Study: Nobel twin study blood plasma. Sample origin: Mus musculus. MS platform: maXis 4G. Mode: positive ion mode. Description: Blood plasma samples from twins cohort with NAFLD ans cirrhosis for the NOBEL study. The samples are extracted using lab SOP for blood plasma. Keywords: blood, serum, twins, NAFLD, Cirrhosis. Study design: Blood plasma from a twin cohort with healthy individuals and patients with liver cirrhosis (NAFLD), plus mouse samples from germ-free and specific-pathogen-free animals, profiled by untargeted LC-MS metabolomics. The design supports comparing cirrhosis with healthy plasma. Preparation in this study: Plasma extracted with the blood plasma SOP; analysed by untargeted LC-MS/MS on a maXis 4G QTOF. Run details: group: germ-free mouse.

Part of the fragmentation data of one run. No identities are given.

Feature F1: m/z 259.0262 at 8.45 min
1. 240.9216|6
2. 223.0500|100
3. 213.0434|8
4. 207.9928|6
5. 204.1402|7
6. 203.0034|9
7. 199.0175|6
8. 197.0736|6
9. 184.9900|30
10. 184.1050|7
11. 168.9704|12
12. 166.9817|16
13. 158.0551|8
14. 150.9732|7
15. 149.0155|27
16. 131.0038|38
17. 119.0879|7
18. 95.0485|7

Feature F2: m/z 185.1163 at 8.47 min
1. 185.1151|100
2. 167.1435|7
3. 164.9819|6
4. 162.9080|7
5. 161.9687|6
6. 160.9729|9
7. 159.9705|6
8. 143.9554|7
9. 143.9189|9
10. 133.9570|8
11. 128.9451|6
12. 125.9883|6
13. 122.9596|6
14. 113.9624|8
15. 105.9370|7
16. 98.9779|6
17. 97.9689|8
18. 84.9604|15

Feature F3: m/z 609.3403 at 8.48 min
1. 609.3427|100
2. 573.4701|15
3. 562.9801|13
4. 557.8225|15
5. 554.8970|14
6. 517.9155|13
7. 509.5138|13
8. 496.0121|12
9. 406.0699|13
10. 373.0422|13
11. 354.9837|12
12. 336.2135|12
13. 226.9035|18
14. 212.1427|13
15. 194.9975|12
16. 192.9626|12
17. 189.0449|12
18. 157.0173|12

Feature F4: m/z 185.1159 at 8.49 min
1. 185.1162|100
2. 181.1197|16
3. 177.0928|10
4. 170.0064|12
5. 164.9846|9
6. 160.9290|20
7. 155.9753|12
8. 153.9564|12
9. 149.0108|13
10. 145.9212|12
11. 145.1040|17
12. 132.9767|11
13. 131.0804|9
14. 124.0785|10
15. 115.9648|10
16. 109.0755|11
17. 102.8915|9
18. 85.0638|9

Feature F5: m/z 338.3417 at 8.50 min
1. 338.3397|100
2. 321.3175|28
3. 299.2190|21
4. 278.8781|22
5. 247.0531|24
6. 237.1075|22
7. 229.0477|26
8. 222.2255|23
9. 181.1933|21
10. 173.9348|30
11. 171.0126|23
12. 151.0086|22
13. 138.0634|26
14. 125.1306|22
15. 121.1019|35
16. 100.0756|23
17. 87.0655|30
18. 77.0335|20

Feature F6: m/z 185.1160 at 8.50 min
1. 185.1159|100
2. 182.1104|11
3. 181.0195|11
4. 168.0834|10
5. 166.9793|12
6. 163.1191|10
7. 154.9494|14
8. 146.1066|12
9. 143.9209|13
10. 137.9675|11
11. 127.0972|11
12. 124.0008|12
13. 123.9743|13
14. 116.9701|11
15. 108.9530|15
16. 101.9398|10
17. 90.9512|12
18. 84.9604|16

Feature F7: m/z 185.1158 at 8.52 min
1. 185.1154|100
2. 181.1260|11
3. 178.9928|14
4. 168.9772|16
5. 167.1047|11
6. 164.9826|14
7. 163.1179|27
8. 161.9305|14
9. 145.1030|25
10. 141.9680|18
11. 124.0840|11
12. 114.9550|13
13. 100.9516|22
14. 99.9723|16
15. 98.9719|13
16. 90.9687|14
17. 84.9388|14
18. 75.0253|13

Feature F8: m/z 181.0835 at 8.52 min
1. 181.0833|100
2. 177.9792|13
3. 161.1343|13
4. 159.9682|17
5. 157.9729|35
6. 150.0301|11
7. 148.9760|13
8. 141.9615|57
9. 140.9537|16
10. 139.9246|26
11. 138.9339|14
12. 123.0399|11
13. 120.9592|13
14. 120.9163|17
15. 115.9811|25
16. 111.9724|22
17. 100.9978|12
18. 97.9710|78

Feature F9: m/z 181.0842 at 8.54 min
1. 181.0836|100
2. 174.0463|17
3. 164.9936|20
4. 159.9696|44
5. 157.9768|21
6. 152.9402|21
7. 148.9931|24
8. 141.9585|65
9. 140.9519|34
10. 138.9301|16
11. 135.1175|20
12. 135.0830|17
13. 130.9767|21
14. 123.0845|27
15. 118.9094|16
16. 113.9631|24
17. 105.9605|23
18. 97.9684|26

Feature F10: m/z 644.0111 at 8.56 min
1. 644.0087|100
2. 578.4274|18
3. 542.5414|23
4. 539.2344|14
5. 526.9914|18
6. 505.1469|15
7. 504.0983|14
8. 489.0299|16
9. 466.1971|16
10. 465.0401|21
11. 451.2041|14
12. 346.2516|14
13. 318.1628|18
14. 316.8440|15
15. 280.9012|15
16. 245.1332|15
17. 207.1653|16
18. 187.0144|14

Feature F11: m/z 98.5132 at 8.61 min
1. 97.0112|15
2. 96.0101|100
3. 88.0033|42
4. 87.0051|98
5. 81.0329|11
6. 77.9991|22

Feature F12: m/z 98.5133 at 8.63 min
1. 97.0068|16
2. 96.0093|45
3. 87.0044|100
4. 86.0095|5
5. 82.9974|18
6. 78.0000|26

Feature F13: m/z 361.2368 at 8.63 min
1. 361.2352|100
2. 341.2513|6
3. 316.0945|5
4. 303.0415|7
5. 295.1430|5
6. 271.0561|6
7. 249.1117|8
8. 239.2413|7
9. 225.0124|9
10. 213.9265|5
11. 210.9713|6
12. 197.0541|5
13. 181.0246|5
14. 156.9960|6
15. 149.0224|9
16. 99.1228|5
17. 93.0684|5
18. 80.9484|7

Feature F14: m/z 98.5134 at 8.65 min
1. 97.0122|25
2. 96.0108|79
3. 95.0107|10
4. 90.9474|13
5. 88.0041|8
6. 87.0064|100
7. 86.0109|11
8. 78.0028|13

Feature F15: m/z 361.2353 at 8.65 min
1. 361.2374|100
2. 359.1487|6
3. 319.7223|8
4. 314.8391|6
5. 303.0121|6
6. 278.9661|6
7. 269.0210|6
8. 210.0401|6
9. 207.1075|7
10. 205.0210|6
11. 183.9723|7
12. 163.9733|6
13. 150.1263|6
14. 146.0452|8
15. 125.0314|6
16. 123.1169|7
17. 116.9640|6
18. 93.0786|7

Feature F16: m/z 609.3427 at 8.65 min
1. 609.3346|100
2. 523.2441|9
3. 521.0775|9
4. 518.7160|9
5. 449.0102|9
6. 439.2507|9
7. 407.0555|13
8. 365.0597|10
9. 331.9841|12
10. 330.9578|9
11. 305.1745|9
12. 249.0347|9
13. 210.1148|9
14. 196.9604|9
15. 159.0576|11
16. 158.9069|10
17. 133.0872|9
18. 104.1088|9

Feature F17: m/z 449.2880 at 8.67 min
1. 449.2897|100
2. 408.2052|13
3. 360.1017|11
4. 341.1995|8
5. 278.8756|7
6. 249.0696|7
7. 240.0942|7
8. 235.0518|12
9. 213.8951|8
10. 208.1390|8
11. 202.9015|9
12. 197.0099|7
13. 187.1441|7
14. 176.0200|7
15. 170.0605|11
16. 157.0201|12
17. 131.0008|14
18. 80.9464|8

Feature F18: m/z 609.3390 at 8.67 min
1. 609.3442|100
2. 522.6119|15
3. 509.1857|10
4. 467.0071|14
5. 445.7739|10
6. 367.8873|10
7. 346.8317|12
8. 331.2178|11
9. 325.1307|12
10. 311.1519|15
11. 262.8844|10
12. 246.9554|13
13. 222.9151|11
14. 212.1396|10
15. 209.7614|11
16. 153.0895|14
17. 121.0647|14
18. 80.9481|11

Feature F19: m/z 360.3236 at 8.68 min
1. 360.3244|100
2. 342.1867|11
3. 341.3081|8
4. 341.2495|17
5. 339.8852|8
6. 337.1822|8
7. 314.9892|11
8. 287.0345|9
9. 252.2401|8
10. 223.0489|8
11. 187.0852|9
12. 182.9512|17
13. 175.0490|9
14. 163.0733|14
15. 153.0527|10
16. 128.8998|8
17. 97.1006|8
18. 77.0089|8

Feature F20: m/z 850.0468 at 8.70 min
1. 808.9958|28
2. 808.0035|100
3. 806.3718|8
4. 788.9162|8
5. 676.9839|8
6. 667.5239|8
7. 655.9865|8
8. 513.2460|8
9. 454.2754|9
10. 411.9363|7
11. 393.9824|13
12. 323.1387|9
13. 319.9361|12
14. 280.8387|8
15. 245.9353|10
16. 201.0250|8
17. 183.9576|9
18. 152.0290|11

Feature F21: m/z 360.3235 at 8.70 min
1. 360.3237|100
2. 358.2596|12
3. 353.1667|10
4. 206.8222|14
5. 191.0692|10
6. 189.1275|10
7. 185.1202|16
8. 176.9404|13
9. 170.0101|12
10. 167.0390|12
11. 167.0060|13
12. 164.9799|12
13. 163.0845|17
14. 149.0127|11
15. 143.0600|14
16. 119.0296|11
17. 111.1167|10
18. 105.0312|12

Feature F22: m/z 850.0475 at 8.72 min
1. 850.0496|9
2. 809.0055|28
3. 808.0026|100
4. 675.9645|13
5. 657.2021|8
6. 449.9474|8
7. 442.1865|8
8. 298.9129|9
9. 292.9480|9
10. 245.9356|10
11. 242.9285|7
12. 235.8892|7
13. 228.9229|12
14. 227.9297|10
15. 213.9122|7
16. 179.0410|8
17. 139.0607|8
18. 87.0463|9

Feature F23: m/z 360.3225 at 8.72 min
1. 360.3234|100
2. 358.3048|23
3. 321.1183|21
4. 320.9387|23
5. 318.0527|20
6. 302.1393|17
7. 296.9941|18
8. 280.2204|19
9. 249.1116|24
10. 241.0213|21
11. 227.0017|18
12. 208.8811|21
13. 194.9746|17
14. 182.9480|30
15. 176.1203|17
16. 119.0915|19
17. 95.0835|30
18. 85.0657|19

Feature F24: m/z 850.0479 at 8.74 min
1. 809.0056|14
2. 807.9993|100
3. 752.7596|5
4. 711.0869|5
5. 693.9875|8
6. 672.0873|5
7. 551.1204|8
8. 543.9694|6
9. 413.0578|4
10. 381.0048|4
11. 266.8730|4
12. 248.9180|5
13. 246.9194|5
14. 245.9381|7
15. 243.9396|4
16. 243.1314|5
17. 167.9421|5
18. 99.0452|4

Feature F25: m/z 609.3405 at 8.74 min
1. 609.3325|100
2. 607.3278|29
3. 593.2126|12
4. 497.7948|13
5. 488.7767|12
6. 446.1847|14
7. 401.9560|12
8. 390.0469|12
9. 377.2956|14
10. 374.8799|16
11. 352.9624|14
12. 329.0211|15
13. 295.0383|12
14. 207.0947|12
15. 206.8016|16
16. 197.0106|12
17. 182.0368|14
18. 115.0788|14

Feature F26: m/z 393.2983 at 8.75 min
1. 393.2961|100
2. 379.3127|7
3. 368.2924|6
4. 353.2905|7
5. 343.2926|7
6. 340.0741|5
7. 332.9620|4
8. 322.9761|5
9. 320.8326|4
10. 307.1197|4
11. 262.8787|5
12. 236.9523|4
13. 221.0266|4
14. 139.0074|4
15. 131.0035|10
16. 123.0427|5
17. 120.9960|5
18. 85.1039|5

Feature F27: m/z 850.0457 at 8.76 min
1. 850.0547|24
2. 808.9933|34
3. 808.0012|100
4. 769.4704|6
5. 693.9832|9
6. 677.0057|7
7. 675.9922|7
8. 620.1686|6
9. 516.8239|7
10. 411.9377|7
11. 392.0357|6
12. 369.9578|8
13. 273.9424|6
14. 248.9149|13
15. 245.9404|7
16. 234.9839|6
17. 227.9244|10
18. 166.9306|9

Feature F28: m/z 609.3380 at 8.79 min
1. 609.3430|100
2. 574.3203|14
3. 530.9500|15
4. 527.1288|14
5. 516.9180|16
6. 499.4082|19
7. 414.0200|16
8. 413.1143|15
9. 411.2198|14
10. 393.3006|24
11. 373.2279|14
12. 312.1420|15
13. 294.0830|14
14. 257.3189|14
15. 232.1469|15
16. 226.1107|15
17. 166.9824|17
18. 90.0637|16

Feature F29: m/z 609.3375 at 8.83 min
1. 609.3434|100
2. 607.3737|10
3. 607.3278|14
4. 542.7618|8
5. 520.7935|8
6. 510.4545|8
7. 312.9506|10
8. 309.1346|10
9. 285.0150|9
10. 259.0634|8
11. 252.1276|9
12. 221.1139|9
13. 210.1594|10
14. 195.1441|9
15. 184.9979|9
16. 182.9519|8
17. 144.9833|9
18. 131.0021|8

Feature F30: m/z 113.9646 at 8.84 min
1. 113.9650|100
2. 108.9572|9
3. 100.9510|15
4. 100.0084|32
5. 99.0064|23
6. 92.0009|14
7. 91.0026|87
8. 90.9497|51
9. 86.9956|19
10. 81.9974|5

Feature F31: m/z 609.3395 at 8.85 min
1. 609.3425|100
2. 586.7145|9
3. 552.1558|13
4. 533.8644|8
5. 460.9453|9
6. 415.9077|12
7. 408.7973|10
8. 336.7594|10
9. 328.8374|8
10. 325.2034|11
11. 312.1270|10
12. 270.8990|10
13. 265.1677|11
14. 239.2048|9
15. 225.0027|9
16. 184.0773|8
17. 167.0060|13
18. 162.9925|8

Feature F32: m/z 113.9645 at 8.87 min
1. 113.9655|100
2. 109.0116|10
3. 103.0112|11
4. 102.0105|9
5. 100.9461|5
6. 100.0078|27
7. 98.9884|7
8. 93.0875|2
9. 92.0031|7
10. 91.0031|36
11. 90.9493|31
12. 87.0054|8
13. 82.9969|6
14. 81.9968|10

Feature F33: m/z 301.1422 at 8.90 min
1. 301.1391|100
2. 281.1788|9
3. 279.9057|8
4. 269.1054|9
5. 267.0899|16
6. 245.0754|13
7. 242.1445|9
8. 240.0729|14
9. 215.0227|14
10. 203.0273|8
11. 197.1388|8
12. 178.1332|8
13. 173.0238|7
14. 169.0141|9
15. 135.9666|8
16. 134.9650|9
17. 104.0773|9
18. 90.9052|10

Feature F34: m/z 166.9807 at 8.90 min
1. 166.9813|17
2. 165.0193|7
3. 162.0128|10
4. 153.0216|7
5. 152.0811|9
6. 149.0124|21
7. 143.9984|15
8. 140.9498|6
9. 131.0045|21
10. 126.9691|10
11. 125.9892|24
12. 115.9630|7
13. 110.0818|6
14. 110.0630|14
15. 109.0701|7
16. 107.9312|10
17. 98.9768|9
18. 84.9608|100

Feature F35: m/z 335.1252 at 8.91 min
1. 321.3154|54
2. 279.3176|75
3. 238.2224|53
4. 221.0385|49
5. 186.9937|94
6. 184.1738|57
7. 163.1508|75
8. 149.1346|52
9. 149.0182|57
10. 128.1054|94
11. 111.1202|76
12. 109.1032|100
13. 97.1003|87
14. 95.0874|71
15. 93.0699|48
16. 83.0851|94
17. 81.0721|65
18. 79.0556|48

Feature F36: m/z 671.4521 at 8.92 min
1. 570.7916|14
2. 555.0651|13
3. 551.8765|13
4. 547.1420|13
5. 533.5383|14
6. 524.2180|15
7. 493.4065|15
8. 490.9563|14
9. 445.9088|15
10. 394.3110|13
11. 393.2964|100
12. 392.8871|15
13. 302.1461|16
14. 301.1387|44
15. 281.1721|26
16. 240.9099|13
17. 210.8990|13
18. 144.0796|18

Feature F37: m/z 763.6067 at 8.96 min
1. 652.8768|9
2. 646.9313|8
3. 639.4547|11
4. 583.5049|9
5. 562.6124|11
6. 526.7382|11
7. 423.3054|9
8. 415.8585|8
9. 395.2981|9
10. 394.3014|33
11. 393.2982|100
12. 387.9715|10
13. 358.1382|9
14. 355.2370|8
15. 354.8505|10
16. 343.1454|11
17. 196.9612|8
18. 113.0606|9

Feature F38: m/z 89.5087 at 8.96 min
1. 88.0068|5
2. 87.0054|100
3. 83.0002|6
4. 79.0191|2
5. 78.0004|5
6. 77.0148|2

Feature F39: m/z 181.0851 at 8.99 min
1. 181.0821|21
2. 164.9844|27
3. 164.9402|13
4. 159.9715|33
5. 157.9760|17
6. 145.0518|20
7. 141.9592|100
8. 140.9514|29
9. 134.9339|14
10. 131.9552|14
11. 125.9844|15
12. 123.0839|14
13. 123.0429|49
14. 120.9150|37
15. 113.9635|18
16. 102.9495|14
17. 97.9697|68
18. 95.9737|27

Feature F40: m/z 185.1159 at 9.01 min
1. 185.1143|100
2. 173.1181|5
3. 161.9490|8
4. 161.9315|6
5. 160.9689|6
6. 159.9572|7
7. 149.9728|7
8. 144.9209|6
9. 143.9211|6
10. 142.9224|5
11. 141.9642|8
12. 141.0008|8
13. 123.9489|7
14. 122.9164|6
15. 117.9780|5
16. 116.9829|6
17. 114.9552|7
18. 86.0924|7

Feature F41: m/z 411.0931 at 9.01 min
1. 411.0974|100
2. 409.2663|12
3. 392.2956|12
4. 387.1493|12
5. 366.6707|13
6. 337.1966|12
7. 327.6787|12
8. 319.1227|13
9. 253.0916|15
10. 243.0501|16
11. 226.1042|16
12. 224.9790|21
13. 208.0319|15
14. 187.0787|15
15. 138.0638|15
16. 131.0019|12
17. 115.0290|12
18. 82.0244|11

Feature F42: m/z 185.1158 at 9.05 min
1. 185.1187|100
2. 180.0223|15
3. 166.9455|17
4. 163.1179|15
5. 162.0128|16
6. 160.9634|19
7. 159.9778|17
8. 153.9619|22
9. 143.9715|16
10. 139.0762|14
11. 132.9684|15
12. 131.0054|17
13. 128.9508|35
14. 125.9665|15
15. 118.9995|14
16. 116.9497|18
17. 101.9512|22
18. 95.1190|19

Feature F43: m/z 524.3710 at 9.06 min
1. 524.3693|60
2. 520.2034|5
3. 474.2085|5
4. 463.5539|5
5. 413.0792|8
6. 396.9574|6
7. 379.2100|6
8. 303.9833|6
9. 253.0043|8
10. 186.0864|5
11. 185.1105|5
12. 185.0783|8
13. 184.0753|100
14. 138.9264|6
15. 137.1329|5
16. 125.0010|5
17. 113.9751|5
18. 89.0658|5

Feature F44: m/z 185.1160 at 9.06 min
1. 185.1136|100
2. 181.9782|13
3. 163.0019|17
4. 157.9702|11
5. 147.9708|11
6. 143.9189|21
7. 139.9871|11
8. 132.9650|11
9. 123.1231|12
10. 117.9807|20
11. 116.9533|12
12. 114.9535|20
13. 113.9612|12
14. 107.0837|11
15. 101.9525|11
16. 94.0023|11
17. 85.9385|11
18. 84.9611|11

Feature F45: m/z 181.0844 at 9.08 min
1. 181.0822|67
2. 164.9828|21
3. 163.1319|14
4. 160.0222|13
5. 159.9729|61
6. 141.9600|100
7. 141.9301|21
8. 140.9513|28
9. 139.9292|23
10. 139.0347|16
11. 134.9304|20
12. 123.0818|38
13. 120.9116|12
14. 113.9419|13
15. 112.9561|19
16. 102.9486|12
17. 97.9696|46
18. 96.9711|13

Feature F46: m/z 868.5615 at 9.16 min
1. 868.5657|100
2. 563.0488|16
3. 525.6824|19
4. 405.9215|13
5. 392.1279|13
6. 384.1507|15
7. 369.0432|18
8. 357.8965|13
9. 348.9817|13
10. 338.9017|17
11. 277.9548|16
12. 265.0378|15
13. 256.9200|13
14. 246.1057|14
15. 235.9601|17
16. 233.1898|26
17. 228.1474|13
18. 194.1257|14

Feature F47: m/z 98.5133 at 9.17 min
1. 97.0099|12
2. 96.0107|82
3. 88.0065|30
4. 87.0046|100
5. 82.0325|9
6. 81.9395|10
7. 79.0011|14
8. 77.9997|32

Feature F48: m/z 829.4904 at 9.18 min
1. 829.4960|100
2. 827.4393|2
3. 826.5518|9
4. 825.5564|7
5. 661.6566|3
6. 539.7122|2
7. 519.1811|3
8. 496.2653|2
9. 445.9609|2
10. 400.4229|3
11. 317.1566|2
12. 315.1402|2
13. 278.2157|3
14. 233.1901|5
15. 181.0616|2
16. 155.0313|3
17. 145.1030|3
18. 133.0856|2

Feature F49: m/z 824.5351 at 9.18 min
1. 824.5341|100
2. 763.4435|11
3. 742.7181|11
4. 693.1929|16
5. 581.4709|13
6. 419.1877|17
7. 277.2174|22
8. 260.8430|13
9. 233.9336|13
10. 233.1874|11
11. 224.9381|10
12. 208.0107|10
13. 205.1009|10
14. 191.9036|14
15. 183.0658|11
16. 160.0465|10
17. 133.0855|23
18. 122.0698|10

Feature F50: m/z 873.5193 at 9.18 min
1. 873.5164|100
2. 871.9976|10
3. 869.5654|15
4. 853.0626|9
5. 812.2958|11
6. 670.9191|9
7. 667.9528|9
8. 659.0632|12
9. 563.6064|12
10. 506.3339|12
11. 492.3532|9
12. 394.1817|9
13. 359.1652|9
14. 285.2784|9
15. 249.9606|11
16. 231.0371|12
17. 214.9461|10
18. 94.9926|9

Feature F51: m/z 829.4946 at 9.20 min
1. 829.4875|100
2. 827.4010|6
3. 826.5387|8
4. 825.5443|10
5. 642.8231|6
6. 559.8846|6
7. 545.1970|6
8. 517.3158|6
9. 481.5812|7
10. 384.9041|6
11. 338.9167|6
12. 337.1104|6
13. 293.8837|7
14. 289.2180|7
15. 263.1913|7
16. 189.0943|7
17. 133.0955|6
18. 126.0283|6

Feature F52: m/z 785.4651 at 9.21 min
1. 785.4664|100
2. 782.5254|5
3. 781.5208|9
4. 750.1251|3
5. 696.1719|3
6. 520.0267|3
7. 484.3656|4
8. 434.7626|3
9. 419.1909|3
10. 416.9029|3
11. 376.0226|3
12. 359.1651|4
13. 351.1967|3
14. 271.1512|4
15. 179.0145|3
16. 161.0203|3
17. 133.1042|3
18. 89.0602|3

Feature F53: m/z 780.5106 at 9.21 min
1. 780.5110|100
2. 721.7971|7
3. 694.9904|6
4. 618.8038|8
5. 606.0663|6
6. 465.2440|8
7. 464.9727|6
8. 426.8359|7
9. 341.2056|6
10. 324.9809|7
11. 276.1493|8
12. 233.1907|15
13. 225.9335|7
14. 177.1109|7
15. 149.0983|6
16. 147.0805|8
17. 145.1033|7
18. 89.0613|10

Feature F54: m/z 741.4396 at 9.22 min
1. 741.4393|100
2. 739.4916|2
3. 738.4865|6
4. 737.4901|4
5. 730.4915|2
6. 695.4120|2
7. 644.0132|1
8. 627.7484|2
9. 609.4858|2
10. 545.8619|2
11. 509.9043|2
12. 467.6857|1
13. 386.3831|1
14. 277.2142|2
15. 272.1197|2
16. 271.1505|4
17. 192.9580|1
18. 156.0758|2

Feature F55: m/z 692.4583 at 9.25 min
1. 692.4569|100
2. 647.4236|4
3. 625.3209|5
4. 497.7785|4
5. 368.1476|4
6. 277.2217|6
7. 271.1478|5
8. 247.2037|4
9. 239.0129|4
10. 233.1907|16
11. 205.1029|8
12. 163.1182|4
13. 148.0800|4
14. 147.0838|5
15. 133.0889|7
16. 131.0700|4
17. 121.0650|9
18. 89.0626|9

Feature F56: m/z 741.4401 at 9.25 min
1. 741.4381|100
2. 738.4943|9
3. 736.0949|4
4. 722.0480|3
5. 653.4035|4
6. 549.0659|4
7. 524.2385|4
8. 458.9474|4
9. 393.2924|4
10. 339.1885|4
11. 315.1411|6
12. 265.1113|4
13. 237.1312|5
14. 228.1342|6
15. 193.0845|4
16. 182.9471|4
17. 174.0038|4
18. 125.0211|4

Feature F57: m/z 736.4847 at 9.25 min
1. 736.4810|100
2. 733.1432|7
3. 652.4734|9
4. 471.1240|7
5. 459.0401|8
6. 393.3199|7
7. 383.1154|8
8. 350.3546|8
9. 304.1662|7
10. 277.2141|13
11. 269.1320|8
12. 267.1454|8
13. 248.9477|8
14. 233.1894|9
15. 226.9092|8
16. 121.0652|12
17. 95.0875|7
18. 89.0568|7

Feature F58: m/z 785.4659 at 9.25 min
1. 785.4702|100
2. 783.4833|10
3. 781.4684|9
4. 772.4001|7
5. 766.4358|8
6. 745.1791|10
7. 723.1694|13
8. 701.0898|8
9. 673.8481|7
10. 577.0999|9
11. 558.0878|8
12. 542.1985|7
13. 511.3466|8
14. 388.8782|8
15. 356.8169|7
16. 267.8819|7
17. 132.9713|9
18. 130.1164|7

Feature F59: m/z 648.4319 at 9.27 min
1. 648.4319|100
2. 603.4098|6
3. 581.2860|5
4. 484.0188|4
5. 429.1817|4
6. 309.2127|3
7. 277.2106|4
8. 258.9477|5
9. 234.2026|6
10. 233.1917|11
11. 215.1290|4
12. 209.1346|3
13. 206.1167|4
14. 177.1126|7
15. 147.0781|4
16. 133.0855|4
17. 114.9526|4
18. 89.0607|5

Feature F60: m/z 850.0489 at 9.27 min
1. 808.9976|19
2. 808.0007|100
3. 793.0212|6
4. 714.8382|6
5. 675.9767|11
6. 563.9739|7
7. 543.9633|8
8. 537.1066|9
9. 448.1380|6
10. 431.9402|7
11. 408.7723|7
12. 379.6553|7
13. 245.9386|6
14. 236.9591|7
15. 227.9307|10
16. 186.0105|8
17. 166.9585|7
18. 164.9584|8
